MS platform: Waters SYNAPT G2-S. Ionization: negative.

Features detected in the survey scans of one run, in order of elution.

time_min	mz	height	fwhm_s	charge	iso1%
0.12	300.861	1.8e2	11	-	-
0.12	272.829	1.4e2	22	-	-
0.12	396.792	1.3e2	9	-	-
0.14	224.906	1.6e2	10	-	-
0.16	153.903	1.6e2	14	-	-
0.19	352.824	2.3e2	20	-	-
0.19	264.875	1.4e2	8	-	-
0.19	306.920	1.3e2	17	-	-
0.19	112.986	1.1e2	21	-	-
0.25	380.821	1.3e2	6	-	-
0.27	234.870	1.4e2	4	-	-
0.29	304.913	2.4e2	16	-	-
0.29	219.847	2.2e2	14	-	-
0.32	116.928	2.8e2	27	-	-
0.32	631.184	1.9e2	15	-	-
0.32	258.993	1.5e2	6	-	-
0.34	204.981	2.1e2	16	-	-
0.36	367.788	1.1e2	13	-	-
0.37	328.858	1.9e2	19	-	-
0.37	316.888	1.8e2	16	-	-
0.37	326.845	1.8e2	10	-	-
0.37	158.080	1.2e2	7	-	-
0.37	289.884	1.1e2	10	-	-
0.40	239.903	2.8e2	9	-	-
0.40	310.869	1.6e2	6	-	-
0.40	257.818	1.2e2	24	-	-
0.42	226.917	2.3e2	9	-	-
0.42	264.874	1.8e2	7	-	-
0.45	330.846	1.3e2	9	-	-
0.47	260.875	5.8e2	6	-	-
0.56	116.986	1.7e3	6	-	-
0.56	115.989	1.7e3	6	-	-
0.59	152.918	1.3e3	6	-	-
0.59	146.961	6.1e2	8	-	-
0.60	300.910	1.5e3	6	-	-
0.62	307.151	2.1e3	7	-	-
0.65	355.125	2.1e3	3	-	-
0.65	217.030	1.6e3	4	-	-
0.65	146.045	1.4e3	4	-	-
0.65	401.131	1.3e3	3	-	-
0.65	154.017	1.1e3	5	-	-
0.65	242.080	6.4e2	8	-	-
0.67	182.013	2.2e3	4	-	-
0.67	105.019	2.0e3	5	-	-
0.67	267.072	1.7e3	5	-	-
0.67	132.030	1.4e3	4	-	-
0.67	662.211	1.4e3	5	-	-
0.67	113.024	1.3e3	4	-	-
0.67	236.077	1.2e3	3	-	-
0.67	139.007	1.2e3	5	-	-
0.67	119.035	1.1e3	5	-	-
0.67	221.067	1.1e3	8	-	-
0.67	143.035	1.0e3	4	-	-
0.67	281.088	9.4e2	6	-	-
0.67	357.104	8.6e2	4	-	-
0.67	836.286	6.8e2	4	-	-
0.67	673.232	6.4e2	5	-	-
0.67	259.012	4.5e2	7	-	-
0.67	168.032	4.1e2	8	-	-
0.69	196.073	2.3e3	4	-	-
0.69	1043.309	2.1e3	4	-	-
0.69	147.030	1.8e3	4	-	-
0.69	163.025	1.8e3	5	-	-
0.69	224.049	1.8e3	6	-	-
0.69	103.003	1.6e3	7	-	-
0.69	190.017	1.4e3	7	-	-
0.69	251.052	1.3e3	4	-	-
0.69	1045.304	9.5e2	4	-	-
0.69	203.068	8.8e2	4	-	-
0.69	237.062	6.4e2	6	-	-
0.69	200.953	6.0e2	3	-	-
0.69	347.075	5.4e2	4	-	-
0.69	533.138	5.3e2	4	-	-
0.69	211.030	4.9e2	8	-	-
0.69	154.062	3.9e2	6	-	-
0.71	648.200	1.3e3	4	-	-
0.71	323.029	1.1e3	6	-	-
0.71	653.215	1.1e3	4	-	-
0.71	253.050	7.7e2	6	-	-
0.71	225.050	7.6e2	4	-	-
0.71	863.248	6.2e2	5	-	-
0.71	245.043	5.8e2	5	-	-
0.71	747.265	4.4e2	5	-	-
0.71	339.094	3.4e2	5	-	-
0.71	290.089	2.7e2	8	-	-
0.72	173.057	2.1e3	6	-	-
0.72	106.981	1.1e3	7	-	-
0.72	373.040	9.1e2	9	-	-
0.72	643.174	9.0e2	4	-	-
0.74	203.020	1.8e3	5	-	-
0.74	206.996	1.5e3	4	-	-
0.74	317.074	1.4e3	6	-	-
0.74	254.034	1.2e3	9	-	-
0.74	969.310	1.1e3	5	-	-
0.74	337.078	9.8e2	6	-	-
0.74	487.132	9.6e2	7	-	-
0.74	240.019	8.8e2	6	-	-
0.74	285.967	7.5e2	6	-	-
0.74	163.060	6.3e2	5	-	-
0.74	925.239	6.1e2	6	1	72
0.74	311.097	5.6e2	7	-	-
0.74	207.050	5.4e2	7	-	-
0.74	202.036	4.7e2	6	-	-
0.74	322.998	2.0e2	5	-	-
0.77	811.238	1.7e3	5	-	-
0.77	343.973	8.7e2	6	-	-
0.77	293.051	8.0e2	6	-	-
0.77	158.046	7.0e2	7	-	-
0.77	207.014	4.7e2	7	-	-
0.77	359.948	3.4e2	6	-	-
0.79	243.062	2.0e3	5	-	-
0.79	235.041	1.0e3	9	-	-
0.79	232.884	7.9e2	6	-	-
0.79	195.030	7.1e2	7	-	-
0.79	268.050	5.2e2	7	-	-
0.79	226.018	4.6e2	5	-	-
0.80	359.024	1.8e3	3	-	-
0.80	348.926	8.4e2	8	-	-
0.80	208.029	5.7e2	7	-	-
0.82	442.984	1.4e3	7	-	-
0.82	695.191	1.3e3	7	-	-
0.82	427.011	1.2e3	6	-	-
0.82	602.131	1.1e3	4	-	-
0.82	540.948	9.7e2	6	-	-
0.82	332.951	8.6e2	12	-	-
0.82	1019.296	2.9e2	11	-	-
0.82	449.024	1.9e2	6	-	-
0.84	191.387	1.0e3	4	-	-
0.84	111.213	9.7e2	4	-	-
0.84	111.225	7.7e2	3	-	-
0.84	301.973	7.2e2	3	-	-
0.84	635.015	7.1e2	4	-	-
0.84	524.979	6.9e2	4	-	-
0.84	391.969	6.4e2	5	-	-
0.84	191.375	6.3e2	9	-	-
0.84	473.915	6.1e2	3	-	-
0.84	433.964	5.5e2	8	-	-
0.84	597.045	5.5e2	3	-	-
0.84	191.410	5.4e2	7	-	-
0.84	111.238	5.3e2	8	-	-
0.84	457.941	5.2e2	4	-	-
0.84	283.961	4.1e2	9	-	-
0.84	331.125	3.8e2	6	-	-
0.84	925.220	2.3e2	11	-	-
0.85	613.023	1.1e3	4	-	-
0.85	191.358	9.2e2	4	-	-
0.85	111.244	6.5e2	6	-	-
0.85	111.233	6.4e2	9	-	-
0.85	111.218	6.0e2	4	-	-
0.85	191.416	5.8e2	8	-	-
0.85	331.946	5.5e2	4	-	-
0.85	103.039	5.2e2	17	-	-
0.85	407.008	4.1e2	6	-	-
0.85	191.381	3.4e2	9	-	-
0.85	199.941	3.4e2	16	-	-
0.85	253.919	3.3e2	13	-	-
0.85	191.283	3.0e2	6	-	-
0.87	273.028	1.8e3	3	-	-
0.87	857.241	1.1e3	5	-	-
0.87	326.940	5.8e2	13	-	-
0.87	191.317	4.1e2	6	-	-
0.89	211.001	2.2e3	6	-	-
0.89	369.103	1.5e3	4	-	-
0.89	327.072	1.3e3	6	-	-
0.89	268.049	9.9e2	6	-	-
0.89	124.040	8.6e2	3	-	-
0.89	402.986	7.7e2	6	-	-
0.89	115.003	7.5e2	4	-	-
0.89	389.109	5.2e2	8	-	-
0.89	111.183	4.3e2	9	-	-
0.89	367.034	3.1e2	6	-	-
0.89	111.248	2.8e2	6	-	-
0.91	565.059	1.9e3	7	1	20
0.91	388.037	1.5e3	5	-	-
0.91	460.019	1.4e3	4	-	-
0.91	288.988	8.3e2	7	-	-
0.91	191.001	7.7e2	6	-	-
0.91	191.340	3.6e2	6	-	-
0.91	248.024	2.9e2	4	-	-
0.91	111.275	2.7e2	9	-	-
0.91	112.040	2.2e2	13	-	-
0.92	428.044	1.9e3	5	-	-
0.92	257.114	1.5e3	4	-	-
0.92	217.035	9.0e2	8	-	-
0.92	155.034	4.8e2	10	-	-
0.92	191.404	4.5e2	9	-	-
0.92	130.050	4.5e2	8	-	-
0.92	373.041	4.1e2	15	-	-
0.92	206.049	4.1e2	5	-	-
0.92	194.013	3.9e2	6	-	-
0.92	191.355	3.5e2	5	-	-
0.92	199.024	3.0e2	14	-	-
0.92	191.293	2.7e2	9	-	-
0.92	191.278	2.5e2	9	-	-
0.92	629.174	2.4e2	7	-	-
0.92	446.894	2.2e2	8	-	-
0.95	288.986	1.4e3	6	-	-
0.95	518.962	9.5e2	5	-	-
0.95	424.902	5.9e2	9	-	-
0.95	252.018	3.7e2	7	-	-
0.95	204.052	3.5e2	8	-	-
0.95	439.866	3.5e2	8	-	-
0.95	234.880	3.0e2	7	-	-
0.95	245.000	1.5e2	9	-	-
0.97	200.986	1.2e3	5	-	-
0.97	341.899	1.0e3	7	-	-
0.97	625.057	4.7e2	11	-	-
0.97	430.919	4.7e2	6	-	-
0.97	338.052	3.9e2	10	-	-
0.97	266.033	3.6e2	7	-	-
0.97	206.996	2.4e2	7	-	-
0.97	175.012	2.3e2	7	-	-
0.97	251.905	2.3e2	9	-	-
0.97	258.991	2.1e2	9	-	-
0.99	287.041	1.4e3	4	-	-
0.99	387.017	1.3e3	4	-	-
0.99	575.094	1.2e3	4	-	-
0.99	477.125	9.8e2	4	-	-
0.99	448.076	5.9e2	3	-	-
0.99	343.027	4.9e2	3	-	-
0.99	325.113	2.7e2	4	-	-
1.00	173.093	1.7e3	4	-	-
1.00	419.120	1.3e3	4	-	-
1.00	493.039	1.3e3	4	-	-
1.00	160.061	8.8e2	4	-	-
1.00	517.088	3.8e2	7	-	-
1.00	525.078	3.4e2	8	-	-
1.00	222.044	3.1e2	8	-	-
1.00	355.032	3.0e2	6	-	-
1.00	133.049	2.9e2	6	-	-
1.00	232.988	2.5e2	4	-	-
1.00	231.098	1.7e2	10	-	-
1.00	152.001	1.6e2	14	-	-
1.02	144.066	1.7e3	5	-	-
1.02	278.979	1.4e3	3	-	-
1.02	463.989	1.3e3	3	-	-
1.02	195.032	1.2e3	5	-	-
1.02	168.981	8.9e2	7	-	-
1.02	189.040	7.7e2	8	-	-
1.02	294.945	7.0e2	5	-	-
1.02	709.014	6.4e2	4	-	-
1.02	100.076	3.6e2	9	-	-
1.02	527.090	3.1e2	33	-	-
1.02	284.938	2.7e2	9	-	-
1.02	203.972	1.4e2	10	-	-
1.04	102.055	1.2e3	5	-	-
1.04	455.086	1.2e3	6	-	-
1.04	181.011	9.1e2	4	-	-
1.04	306.920	8.3e2	9	-	-
1.04	141.019	7.8e2	4	-	-
1.04	293.034	7.0e2	5	-	-
1.04	232.873	3.9e2	4	-	-
1.04	126.055	3.2e2	4	-	-
1.04	124.016	2.2e2	8	-	-
1.04	218.915	1.9e2	16	-	-
1.05	173.081	8.7e2	3	-	-
1.05	194.960	5.4e2	4	-	-
1.05	322.894	3.3e2	8	-	-
1.05	314.937	2.8e2	10	-	-
1.05	324.075	2.7e2	7	-	-
1.05	399.937	2.7e2	6	-	-
1.05	207.015	2.2e2	13	-	-
1.07	248.968	1.8e3	4	-	-
1.07	180.066	1.7e3	6	-	-
1.07	285.062	1.7e3	5	-	-
1.07	281.027	1.5e3	5	-	-
1.07	292.958	8.1e2	8	-	-
1.07	581.171	5.4e2	9	-	-
1.07	135.029	4.6e2	9	-	-
1.07	168.890	2.1e2	44	-	-
1.07	323.888	2.1e2	9	-	-
1.07	497.100	1.8e2	7	-	-
1.09	330.083	9.0e2	4	-	-
1.09	480.104	6.7e2	4	-	-
1.09	382.137	6.5e2	3	-	-
1.09	187.024	6.0e2	7	-	-
1.09	307.024	3.0e2	9	-	-
1.09	314.017	2.5e2	7	-	-
1.09	303.083	2.4e2	9	-	-
1.09	297.021	2.0e2	6	-	-
1.09	270.977	1.8e2	5	-	-
1.11	261.026	1.9e3	6	-	-
1.11	379.973	1.7e3	4	-	-
1.11	113.023	9.2e2	9	-	-
1.11	199.006	6.0e2	6	-	-
1.11	296.116	5.1e2	4	-	-
1.11	115.003	2.0e2	17	-	-
1.11	504.170	1.1e2	6	-	-
1.13	442.008	1.4e3	5	-	-
1.13	679.139	9.5e2	5	1	26
1.13	418.110	7.9e2	7	-	-
1.13	424.050	6.7e2	6	-	-
1.13	150.041	5.4e2	6	-	-
1.13	188.985	5.3e2	12	-	-
1.13	805.193	5.3e2	9	1	31
1.13	352.831	4.1e2	10	-	-
1.13	459.115	3.3e2	8	-	-
1.13	602.140	3.1e2	12	-	-
1.15	125.024	1.4e3	6	-	-
1.15	174.077	1.0e3	6	-	-
1.15	257.078	9.3e2	5	-	-
1.15	403.020	3.5e2	5	-	-
1.15	217.035	3.4e2	5	-	-
1.15	450.793	3.2e2	31	-	-
1.15	266.978	2.9e2	6	-	-
1.15	356.062	2.9e2	18	-	-
1.15	299.038	2.8e2	7	-	-
1.15	295.103	2.5e2	10	-	-
1.15	155.035	2.3e2	8	-	-
1.15	103.040	1.9e2	8	-	-
1.15	301.056	1.9e2	8	-	-
1.17	732.037	1.6e3	3	-	-
1.17	481.070	1.4e3	3	1	14
1.17	145.014	1.4e3	14	-	-
1.17	308.922	4.2e2	5	-	-
1.17	142.050	4.1e2	11	-	-
1.17	412.905	2.6e2	8	-	-
1.17	456.806	1.7e2	7	-	-
1.17	217.908	1.7e2	15	-	-
1.19	330.841	1.6e3	32	-	-
1.19	206.996	8.7e2	4	-	-
1.19	130.050	8.5e2	5	-	-
1.19	336.858	8.4e2	26	-	-
1.19	305.051	7.9e2	13	-	-
1.19	286.003	7.5e2	5	-	-
1.19	522.041	5.7e2	4	-	-
1.19	332.837	2.6e2	6	-	-
1.19	425.000	2.5e2	19	-	-
1.19	262.000	2.4e2	7	-	-
1.20	622.080	2.2e3	4	-	-
1.20	524.113	2.2e3	4	-	-
1.20	302.088	7.7e2	4	-	-
1.20	406.891	3.0e2	11	-	-
1.22	192.981	1.1e3	4	-	-
1.22	203.019	4.7e2	5	-	-
1.22	196.885	2.6e2	16	-	-
1.22	323.100	1.9e2	7	-	-
1.22	308.078	1.2e2	8	-	-
1.24	461.053	2.2e3	4	-	-
1.24	222.991	1.6e3	4	-	-
1.24	481.087	1.0e3	9	-	-
1.24	218.066	9.9e2	6	-	-
1.24	581.003	8.4e2	4	-	-
1.24	196.923	5.9e2	6	-	-
1.24	200.056	5.5e2	6	-	-
1.24	406.050	5.0e2	5	-	-
1.25	289.056	1.4e3	4	-	-
1.25	184.061	1.3e3	4	-	-
1.25	319.066	1.2e3	4	1	17
1.25	172.061	6.8e2	3	-	-
1.25	170.045	6.1e2	4	-	-
1.25	204.086	5.5e2	7	-	-
1.25	308.081	4.0e2	10	-	-
1.25	121.028	2.4e2	5	-	-
1.27	134.046	1.3e3	6	-	-
1.27	162.023	5.9e2	5	-	-
1.27	165.021	4.6e2	7	-	-
1.27	152.917	3.7e2	16	-	-
1.27	406.043	2.0e2	13	-	-
1.29	167.034	1.5e3	6	1	14
1.29	248.968	1.2e3	9	-	-
1.29	314.864	5.1e2	18	-	-
1.29	296.959	4.9e2	4	-	-
1.29	183.027	4.2e2	6	-	-
1.29	712.210	2.9e2	7	-	-
1.29	277.002	2.4e2	7	-	-
1.29	291.035	2.0e2	8	-	-
1.29	635.068	1.6e2	9	-	-
1.29	203.972	1.3e2	8	-	-
1.32	344.040	2.2e3	4	1	14
1.32	263.022	1.2e3	6	-	-
1.32	117.055	6.4e2	5	-	-
1.32	245.012	6.2e2	6	-	-
1.32	497.114	5.3e2	11	-	-
1.32	314.940	3.0e2	14	-	-
1.32	325.013	2.8e2	5	-	-
1.32	345.806	2.7e2	9	-	-
1.32	346.814	2.5e2	9	-	-
1.32	205.070	1.3e2	7	-	-
1.33	383.119	1.4e3	10	-	-
1.33	150.042	1.0e3	6	-	-
1.33	657.099	8.5e2	7	1	36
1.33	130.087	8.2e2	5	-	-
1.33	202.071	7.5e2	5	-	-
1.33	314.877	3.7e2	8	-	-
1.33	755.068	3.2e2	6	-	-
1.33	336.909	2.5e2	8	-	-
1.33	158.081	1.8e2	4	-	-
1.33	369.008	1.7e2	7	-	-
1.33	406.892	1.6e2	7	-	-
1.33	258.990	1.5e2	11	-	-
1.33	298.954	1.5e2	10	-	-
1.33	206.047	1.1e2	16	-	-
1.35	250.038	1.1e3	4	-	-
1.35	320.935	8.0e2	10	-	-
1.35	438.066	3.6e2	10	-	-
1.35	456.808	3.0e2	18	-	-
1.37	232.882	9.5e2	40	-	-
1.37	218.905	7.4e2	34	-	-
1.37	147.066	5.9e2	4	-	-
